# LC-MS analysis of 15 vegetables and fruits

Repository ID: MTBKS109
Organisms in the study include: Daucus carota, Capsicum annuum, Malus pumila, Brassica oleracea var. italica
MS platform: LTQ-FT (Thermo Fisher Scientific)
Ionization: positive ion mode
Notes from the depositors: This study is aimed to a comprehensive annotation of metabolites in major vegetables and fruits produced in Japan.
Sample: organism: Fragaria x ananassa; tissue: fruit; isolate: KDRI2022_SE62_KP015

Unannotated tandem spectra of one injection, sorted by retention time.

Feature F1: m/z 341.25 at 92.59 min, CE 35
323.28 (100)
305.30 (9)
247.16 (7)
142.92 (7)
173.10 (5)
295.18 (5)
107.01 (4)
168.91 (4)
134.99 (3)
209.04 (3)
183.01 (3)
211.07 (3)
158.99 (3)
283.21 (3)
187.13 (3)
121.06 (2)
253.12 (2)
267.19 (2)

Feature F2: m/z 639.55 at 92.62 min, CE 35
621.38 (100)
389.33 (49)
407.04 (30)
611.55 (22)
387.25 (20)
369.35 (18)
622.40 (17)
618.15 (10)
593.33 (8)
467.12 (8)
581.30 (8)
371.43 (8)
421.57 (7)
535.19 (7)
575.13 (6)
409.06 (6)
551.32 (6)
603.62 (6)

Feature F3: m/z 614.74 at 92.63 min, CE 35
572.32 (100)
596.25 (99)
597.28 (70)
569.66 (45)
578.92 (37)
478.99 (33)
571.71 (30)
307.31 (29)
438.43 (29)
540.32 (25)
570.51 (24)
393.44 (24)
529.47 (23)
579.54 (23)
568.59 (23)
587.69 (22)
572.99 (21)
525.28 (20)

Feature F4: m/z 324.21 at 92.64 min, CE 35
268.13 (100)
212.07 (4)
306.21 (1)

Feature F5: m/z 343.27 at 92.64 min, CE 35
325.22 (100)
249.12 (5)
300.88 (5)
123.10 (4)
174.88 (3)
247.16 (3)
307.27 (2)
108.98 (2)
111.04 (2)
255.22 (2)
153.10 (2)
151.05 (2)
297.13 (2)
164.86 (2)
161.06 (2)
137.01 (2)
273.00 (2)
242.99 (1)

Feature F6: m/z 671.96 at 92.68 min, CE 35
653.46 (100)
654.35 (33)
655.27 (31)
625.67 (25)
635.68 (22)
265.25 (17)
435.30 (15)
538.67 (15)
597.40 (14)
484.60 (13)
613.41 (13)
612.37 (12)
406.86 (11)
641.92 (10)
247.23 (9)
543.94 (9)
563.08 (9)
357.24 (9)

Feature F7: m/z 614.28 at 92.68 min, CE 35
595.93 (100)
573.12 (81)
596.54 (66)
572.32 (58)
389.34 (27)
583.45 (26)
597.54 (23)
307.48 (22)
521.46 (22)
614.01 (21)
515.63 (21)
579.23 (20)
578.26 (19)
564.73 (18)
270.12 (16)
282.19 (16)
566.43 (16)
555.47 (15)

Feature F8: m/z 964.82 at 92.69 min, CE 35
684.33 (100)
955.84 (98)
878.51 (66)
836.58 (65)
524.95 (58)
918.86 (52)
907.61 (39)
421.40 (33)
697.93 (32)
571.34 (29)
916.02 (27)
532.13 (25)
745.63 (23)
454.89 (20)
948.71 (20)
718.42 (16)
832.54 (15)
757.56 (11)

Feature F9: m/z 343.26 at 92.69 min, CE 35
325.18 (100)
108.99 (5)
249.32 (4)
307.32 (4)
301.24 (4)
137.01 (3)
174.98 (3)
122.89 (3)
247.29 (3)
326.06 (2)
212.88 (2)
110.95 (1)
297.13 (1)
142.82 (1)
150.86 (1)
133.09 (1)
273.03 (1)
181.12 (1)

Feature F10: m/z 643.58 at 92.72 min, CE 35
335.38 (100)
625.30 (78)
626.35 (60)
585.47 (43)
336.36 (33)
387.29 (30)
607.73 (30)
594.05 (28)
634.38 (21)
337.09 (21)
331.44 (19)
600.21 (18)
545.52 (18)
267.32 (18)
582.14 (18)
403.38 (17)
355.34 (15)
502.43 (15)

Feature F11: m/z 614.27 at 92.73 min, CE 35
596.42 (100)
572.31 (73)
567.69 (28)
573.30 (18)
455.34 (15)
579.02 (15)
597.29 (14)
357.18 (13)
237.11 (13)
586.56 (13)
554.31 (12)
283.28 (12)
595.27 (12)
419.41 (12)
536.70 (11)
244.27 (10)
420.20 (10)
257.06 (10)

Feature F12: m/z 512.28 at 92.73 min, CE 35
493.95 (100)
463.18 (69)
477.39 (32)
467.32 (31)
476.46 (27)
327.03 (26)
456.37 (24)
470.33 (24)
167.15 (22)
258.52 (22)
495.67 (19)
412.31 (18)
146.92 (18)
344.22 (18)
396.28 (17)
273.37 (17)
467.95 (17)
481.11 (16)

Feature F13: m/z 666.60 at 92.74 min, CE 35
649.44 (100)
439.47 (20)
400.92 (19)
625.82 (17)
327.50 (17)
367.26 (16)
461.03 (15)
509.60 (15)
650.43 (15)
389.23 (15)
417.22 (15)
578.98 (15)
493.31 (14)
622.55 (13)
621.39 (13)
451.33 (13)
555.52 (12)
635.39 (11)

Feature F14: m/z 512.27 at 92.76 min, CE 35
494.49 (100)
467.43 (54)
408.44 (39)
481.79 (31)
434.33 (28)
234.97 (28)
493.73 (26)
315.41 (23)
265.20 (23)
231.11 (23)
394.57 (21)
500.22 (20)
165.14 (19)
423.18 (19)
380.42 (19)
511.93 (18)
301.65 (18)
311.28 (16)

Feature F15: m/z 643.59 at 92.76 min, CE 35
625.57 (100)
585.57 (42)
335.37 (41)
643.39 (29)
407.40 (25)
599.53 (20)
359.24 (19)
290.34 (19)
583.64 (18)
308.39 (18)
467.48 (18)
545.53 (17)
260.04 (16)
546.82 (16)
319.45 (16)
538.77 (15)
346.49 (14)
580.32 (13)

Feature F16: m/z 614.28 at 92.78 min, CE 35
572.16 (100)
596.87 (80)
595.90 (56)
567.55 (41)
573.24 (33)
579.41 (21)
425.55 (19)
307.39 (18)
375.45 (16)
582.49 (14)
512.72 (14)
578.68 (14)
516.44 (13)
550.36 (13)
546.36 (12)
389.37 (10)
308.09 (10)
370.92 (10)

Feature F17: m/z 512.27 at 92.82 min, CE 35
494.49 (100)
493.31 (73)
298.06 (54)
476.56 (47)
445.07 (40)
408.34 (34)
452.62 (33)
416.97 (29)
185.21 (28)
395.72 (24)
465.70 (24)
438.15 (23)
403.99 (22)
353.37 (22)
431.88 (22)
454.29 (21)
424.29 (21)
495.30 (21)

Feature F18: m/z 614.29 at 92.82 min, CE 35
596.40 (100)
572.42 (91)
595.68 (73)
573.17 (42)
555.54 (31)
547.53 (30)
587.02 (29)
570.25 (24)
353.36 (24)
597.07 (24)
567.55 (22)
563.81 (21)
525.18 (20)
511.28 (20)
457.77 (17)
512.25 (17)
605.11 (17)
270.42 (16)

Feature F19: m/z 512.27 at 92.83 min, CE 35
494.98 (100)
495.74 (87)
422.70 (79)
425.29 (74)
467.20 (67)
393.64 (59)
439.29 (58)
455.21 (49)
442.00 (48)
341.37 (46)
411.63 (46)
267.03 (40)
325.08 (40)
327.02 (40)
175.06 (36)
398.16 (36)
423.34 (36)
251.20 (33)

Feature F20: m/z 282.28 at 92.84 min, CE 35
265.22 (100)
247.22 (79)
264.22 (13)
246.20 (9)
163.04 (8)
148.97 (7)
226.16 (7)
191.10 (6)
169.92 (6)
184.15 (6)
177.17 (5)
135.10 (5)
212.15 (5)
123.02 (5)
156.06 (5)
198.25 (5)
121.05 (5)
114.02 (4)

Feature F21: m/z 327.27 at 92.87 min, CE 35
310.20 (100)
250.17 (8)
282.27 (6)
214.08 (6)
292.29 (4)
128.94 (3)
228.19 (3)
213.07 (3)
155.99 (2)
226.99 (2)
129.99 (2)
297.11 (2)
111.03 (2)
300.21 (2)
143.02 (2)
124.95 (1)
136.93 (1)
249.01 (1)

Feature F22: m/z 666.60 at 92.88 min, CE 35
648.34 (100)
649.34 (47)
337.16 (32)
634.24 (26)
612.77 (23)
614.39 (23)
588.56 (21)
605.24 (21)
565.31 (19)
541.44 (18)
566.19 (18)
514.54 (18)
618.35 (17)
625.36 (16)
577.41 (16)
375.38 (15)
635.36 (15)
630.46 (14)

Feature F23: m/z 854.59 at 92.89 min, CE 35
837.55 (100)
836.91 (85)
555.24 (21)
289.33 (13)
410.74 (10)
793.14 (9)
254.29 (9)
425.21 (9)
353.00 (8)
793.86 (8)
397.00 (8)
450.37 (8)
749.54 (7)
553.22 (7)
772.65 (7)
583.56 (6)
705.35 (6)
273.39 (6)

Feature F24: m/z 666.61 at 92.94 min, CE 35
648.31 (100)
496.41 (43)
281.36 (41)
283.79 (41)
649.36 (40)
624.51 (40)
360.41 (39)
606.40 (35)
499.90 (34)
309.33 (29)
620.04 (29)
415.31 (23)
608.74 (22)
311.63 (21)
472.75 (20)
406.40 (20)
376.20 (19)
340.27 (18)

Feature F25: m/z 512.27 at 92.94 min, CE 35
495.20 (100)
325.07 (32)
468.19 (29)
453.20 (21)
278.69 (20)
467.41 (18)
504.34 (18)
395.17 (17)
260.08 (16)
455.70 (16)
267.15 (15)
367.25 (14)
255.04 (13)
365.19 (12)
259.07 (12)
415.13 (12)
224.83 (11)
484.06 (11)

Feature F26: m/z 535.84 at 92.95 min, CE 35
287.00 (100)
517.48 (61)
474.98 (28)
477.35 (22)
491.04 (20)
499.19 (18)
518.84 (15)
403.25 (14)
329.33 (14)
269.47 (12)
431.54 (12)
395.28 (12)
500.82 (12)
288.06 (11)
433.48 (11)
475.77 (11)
361.08 (10)
479.32 (10)

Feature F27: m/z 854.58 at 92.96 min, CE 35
837.42 (100)
291.29 (17)
335.26 (9)
600.70 (9)
744.56 (8)
812.38 (6)
299.39 (6)
379.07 (5)
794.54 (4)
620.21 (4)
446.99 (4)
441.47 (4)
255.14 (4)
641.65 (4)
731.18 (4)
513.18 (4)
793.02 (3)
672.76 (3)

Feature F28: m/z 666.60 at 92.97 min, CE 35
630.24 (100)
648.39 (84)
351.00 (55)
531.05 (49)
344.36 (43)
610.19 (42)
374.49 (38)
621.17 (31)
235.29 (31)
649.71 (28)
419.13 (28)
458.79 (27)
499.51 (25)
511.33 (24)
506.64 (22)
625.13 (22)
256.92 (22)
581.11 (21)

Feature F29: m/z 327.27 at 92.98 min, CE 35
310.17 (100)
282.16 (8)
250.16 (7)
214.12 (5)
292.22 (4)
228.16 (4)
213.13 (2)
129.00 (2)
155.98 (2)
300.23 (2)
130.02 (2)
155.09 (2)
249.28 (2)
210.19 (2)
96.86 (2)
184.11 (2)
170.12 (2)
311.17 (2)

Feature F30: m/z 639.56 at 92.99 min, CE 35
621.51 (100)
389.31 (56)
406.57 (44)
387.44 (37)
611.61 (32)
369.24 (22)
622.48 (18)
371.23 (18)
407.24 (17)
205.04 (14)
219.00 (13)
319.11 (10)
629.70 (9)
451.37 (8)
467.30 (8)
341.32 (8)
343.31 (6)
375.27 (6)
